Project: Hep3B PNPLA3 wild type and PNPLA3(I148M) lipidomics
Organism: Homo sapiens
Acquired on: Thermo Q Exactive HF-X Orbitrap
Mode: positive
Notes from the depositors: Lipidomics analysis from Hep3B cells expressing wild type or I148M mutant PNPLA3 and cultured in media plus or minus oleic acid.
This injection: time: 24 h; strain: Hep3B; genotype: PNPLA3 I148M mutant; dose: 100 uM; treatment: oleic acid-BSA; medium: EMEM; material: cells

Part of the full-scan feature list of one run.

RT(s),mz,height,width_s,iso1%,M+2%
863,579.5346,1.9e6,5,-,-
863,811.7056,1.7e6,10,-,-
863,788.7495,1.3e6,11,-,-
863,1594.1749,8.2e5,6,-,-
863,734.6036,6.9e5,10,-,-
864,1602.2402,6.7e6,14,101,66
864,1586.2096,5.4e6,7,87,43
864,858.6681,1.3e6,33,-,-
864,1582.1763,1.0e6,18,-,-
864,756.4816,8.4e5,12,-,-
865,794.5669,4.6e6,8,46,-
865,821.4671,2.8e6,12,-,-
865,1544.1601,2.8e6,5,95,53
865,807.8748,2.7e6,12,-,-
865,822.4855,1.5e6,12,-,-
865,808.8678,1.3e6,13,-,-
865,813.1150,1.2e6,5,-,-
865,778.8986,9.1e5,5,-,-
866,203.6541,1.2e6,18,-,-
866,766.3452,8.7e5,7,-,-
866,818.4691,8.3e5,8,-,-
866,814.1956,7.4e5,6,-,-
867,814.5407,3.4e6,18,60,-
867,214.3857,2.2e6,16,-,-
867,890.6342,1.8e6,8,-,-
867,1518.1454,5.5e6,6,104,43
867,788.7252,2.2e6,25,-,-
867,1563.1997,2.2e6,10,-,-
867,624.5557,1.9e6,7,-,-
867,1508.1597,1.8e6,11,98,-
867,788.7971,1.2e6,14,-,-
868,789.6851,3.6e6,19,-,-
868,1514.1095,1.2e6,5,95,-
869,808.6661,5.1e6,7,50,24
869,788.5294,4.8e6,10,58,16
869,782.1806,4.2e6,17,-,-
869,795.1311,4.0e6,17,-,-
869,818.5916,3.5e6,20,-,-
869,740.6418,2.6e6,5,-,-
869,752.5683,2.4e6,7,-,-
869,783.1714,2.2e6,16,-,-
869,789.5504,2.0e6,11,-,-
869,796.1458,1.9e6,17,-,-
869,214.3825,1.8e6,11,-,-
869,830.5205,1.2e6,4,-,-
869,1556.1576,1.2e6,13,106,-
869,753.5817,1.2e6,4,-,-
869,1558.2375,1.1e6,6,-,-
869,828.5744,8.2e5,20,-,-
869,815.0613,6.5e5,8,-,-
870,741.6318,1.1e6,4,-,-
870,203.6594,8.9e5,22,-,-
870,302.7893,8.1e5,22,-,-
871,1612.2167,8.1e5,6,-,-
872,844.6068,5.4e6,24,52,-
872,1337.8666,4.9e6,8,99,40
872,1359.8461,2.4e6,7,78,40
872,1568.1625,2.0e6,5,102,47
872,778.5758,1.7e6,7,54,-
872,788.7505,1.3e6,11,-,-
872,1583.1741,1.1e6,12,-,-
872,830.6476,1.1e6,7,-,-
872,1594.1846,8.8e5,7,-,-
872,820.6224,6.8e5,5,-,-
873,1354.8940,3.6e6,7,93,37
873,819.5932,1.9e6,19,-,-
873,1636.2192,6.6e5,7,-,-
874,1610.2089,1.3e6,10,107,-
874,800.1079,1.4e6,5,-,-
874,789.7287,1.2e6,8,-,-
874,811.0988,9.1e5,9,-,-
875,681.5802,1.1e6,21,-,-
875,1172.7626,1.0e6,4,63,-
875,813.1169,7.6e5,8,-,-
875,946.5712,7.3e5,17,-,-
875,835.6574,6.2e5,10,-,-
875,772.5436,6.1e5,10,-,-
876,824.1073,9.0e5,11,-,-
876,892.6050,6.3e5,4,-,-
877,848.6150,4.2e6,8,55,21
878,566.5693,2.9e6,13,-,-
878,809.5867,8.6e5,33,-,-
878,1598.2004,7.5e5,10,-,-
879,629.5049,6.7e5,17,-,-
880,890.6622,8.8e5,17,-,-
880,859.2507,8.4e5,10,-,-
881,565.5661,6.6e6,21,-,-
881,878.5863,1.1e6,16,55,-
881,766.5724,9.4e5,5,-,-
881,859.6718,7.9e5,16,-,-
881,861.2476,6.7e5,8,-,-
882,814.5608,8.8e5,16,-,-
882,736.5750,6.0e5,21,-,-
882,782.6520,2.5e6,8,61,18
882,804.6340,1.7e6,8,48,-
882,764.6400,8.2e5,7,74,-
882,790.5553,7.1e5,18,-,-
883,807.6345,4.5e6,15,45,-
883,662.5714,2.4e6,11,51,-
883,1120.7723,9.2e5,5,68,-
883,655.5645,8.3e5,6,62,-
883,820.5924,7.0e5,16,-,-
883,1584.1900,6.7e5,10,82,-
883,683.5002,6.1e5,10,-,-
884,783.5713,1.0e6,32,-,-
884,214.3809,8.8e5,13,-,-
885,1311.8505,3.0e6,7,87,39
885,1328.8777,1.9e6,6,68,36
885,1333.8330,1.2e6,8,84,34
886,688.5868,7.3e6,6,52,15
886,842.6537,1.5e6,24,-,-
886,659.5123,6.6e5,32,-,-
887,693.5425,4.2e6,6,43,17
887,712.5866,2.6e6,5,43,-
887,709.5169,2.0e6,6,49,20
887,839.6340,1.9e6,21,-,-
887,671.5606,1.3e6,6,60,-
887,667.5269,1.3e6,12,47,-
887,717.5423,1.2e6,6,65,-
887,734.6053,9.9e5,22,-,-
887,339.2889,9.7e5,8,-,-
887,1481.1502,7.4e5,7,102,62
888,809.6439,7.0e5,13,-,-
889,602.5478,7.4e5,10,-,-
890,580.5656,7.3e5,7,-,-
890,988.7291,2.0e6,11,66,-
890,729.6605,1.9e6,25,35,-
890,1027.9122,9.7e5,24,-,-
890,862.6286,9.1e5,23,-,-
890,615.4869,7.6e5,249,-,-
890,562.5554,7.5e5,11,46,-
890,747.6786,6.8e5,24,-,-
891,686.5724,4.7e6,6,42,-
891,725.6867,8.2e5,23,37,-
892,691.5269,3.9e6,6,45,-
892,707.4986,1.8e6,7,69,-
892,341.3047,8.0e5,6,24,-
894,480.5135,1.1e6,8,31,-
895,776.6161,3.0e6,19,56,14
895,1028.9197,8.6e5,25,-,-
895,617.5110,7.6e5,6,51,-
895,781.5825,7.1e5,7,-,-
896,1005.8556,1.3e6,16,70,33
896,1175.8133,1.1e6,7,61,27
896,654.5792,1.1e6,6,36,-
897,1156.7686,6.5e6,6,60,24
897,723.6012,4.3e6,22,47,14
897,1116.7764,2.3e6,6,83,21
897,707.6050,2.2e6,21,46,-
897,614.5863,1.0e6,5,37,-
897,780.5899,7.7e5,7,-,-
897,648.6273,6.4e5,7,-,-
898,1151.8133,8.3e6,6,67,27
898,745.6557,3.7e6,22,46,-
898,630.6176,2.9e6,6,46,12
898,831.6943,1.8e6,12,46,16
898,632.5973,8.2e5,13,44,-
898,824.6499,6.4e5,12,-,-
898,868.6065,6.3e5,12,61,-
899,761.6509,3.9e6,16,43,13
899,709.5167,3.2e6,7,46,16
900,671.5605,2.1e6,6,54,-
900,271.1513,7.4e5,25,-,-
900,1390.1117,7.5e5,5,109,-
901,796.6648,1.4e6,8,53,17
902,415.3202,2.0e6,8,30,-
902,1416.1250,1.3e6,5,97,55
902,730.6811,6.6e5,25,-,-
903,697.5762,5.4e6,6,53,-
903,741.6134,2.8e6,6,49,-
903,821.6506,2.3e6,11,-,-
903,828.6913,1.5e6,7,-,-
903,794.5673,1.1e6,6,47,-
903,631.5656,1.1e6,6,47,19
903,679.5672,7.9e5,7,58,-
904,822.6365,2.7e6,17,61,-
904,1484.9189,1.9e6,6,68,31
904,1314.0795,1.7e6,4,89,36
904,1288.0646,5.9e5,4,100,-
905,1337.8670,1.7e6,6,67,40
905,1354.8926,9.2e5,6,75,50
906,804.5898,8.1e6,7,50,17
906,764.6403,9.6e5,13,-,-
906,285.2421,6.4e5,7,-,-
907,1160.0011,1.4e6,5,87,-
908,591.4955,6.3e6,6,39,8
908,1281.8399,2.8e6,6,84,33
908,607.4694,1.6e6,6,45,-
908,829.6818,1.1e6,5,38,-
908,700.6068,9.7e5,37,-,-
908,848.6135,9.4e5,6,65,-
908,1201.9909,7.9e5,5,77,-
908,1155.0461,6.4e5,4,72,-
909,551.5030,6.7e6,6,35,8
909,825.6182,2.9e6,6,-,-
909,1150.7830,1.9e6,6,55,42
909,658.5097,1.6e6,286,-,-
909,604.6007,1.3e6,6,54,-
909,1090.7616,1.0e6,8,-,-
909,650.5717,6.9e5,6,-,-
